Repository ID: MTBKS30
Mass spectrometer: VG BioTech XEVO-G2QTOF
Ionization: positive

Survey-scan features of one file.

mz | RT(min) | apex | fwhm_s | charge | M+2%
283.093 | 7.44 | 6.9e2 | 2 | - | -
488.298 | 7.45 | 8.5e2 | 2 | - | -
265.155 | 7.46 | 6.1e2 | 3 | - | -
139.985 | 7.47 | 5.3e2 | 1 | - | -
516.334 | 7.47 | 4.6e2 | 1 | - | -
169.086 | 7.53 | 4.6e2 | 7 | - | -
471.273 | 7.53 | 6.5e2 | 2 | - | -
316.284 | 7.55 | 7.1e2 | 3 | - | -
267.172 | 7.55 | 5.6e2 | 1 | - | -
267.175 | 7.56 | 5.0e2 | 1 | - | -
158.962 | 7.57 | 6.0e2 | 5 | - | -
496.272 | 7.57 | 8.7e2 | 2 | - | -
491.313 | 7.58 | 4.5e2 | 1 | - | -
496.276 | 7.59 | 8.7e2 | 2 | - | -
498.274 | 7.59 | 1.1e3 | 3 | - | -
532.316 | 7.59 | 8.1e2 | 2 | - | -
498.286 | 7.60 | 5.6e2 | 1 | - | -
498.266 | 7.60 | 6.9e2 | 1 | - | -
111.522 | 7.63 | 4.9e2 | 1 | - | -
491.302 | 7.64 | 6.0e2 | 1 | - | -
489.306 | 7.65 | 6.3e2 | 1 | - | -
184.986 | 7.65 | 5.6e2 | 8 | - | -
436.255 | 7.67 | 6.1e2 | 2 | - | -
453.262 | 7.67 | 5.8e2 | 3 | - | -
488.301 | 7.67 | 1.4e3 | 3 | - | -
516.329 | 7.67 | 5.4e2 | 3 | - | -
497.278 | 7.69 | 4.8e2 | 1 | - | -
158.961 | 7.70 | 5.4e2 | 6 | - | -
172.169 | 7.71 | 6.5e2 | 3 | - | -
158.963 | 7.74 | 5.1e2 | 1 | - | -
469.260 | 7.74 | 4.5e2 | 2 | - | -
469.257 | 7.77 | 8.1e2 | 4 | - | -
433.234 | 7.77 | 1.1e3 | 2 | - | -
184.984 | 7.77 | 5.6e2 | 2 | - | -
433.239 | 7.78 | 1.1e3 | 2 | 1 | -
452.250 | 7.79 | 1.1e3 | 2 | - | -
433.239 | 7.83 | 4.8e2 | 1 | - | -
451.250 | 7.84 | 5.4e2 | 3 | - | -
184.986 | 7.86 | 5.7e2 | 3 | - | -
158.961 | 7.89 | 5.6e2 | 10 | - | -
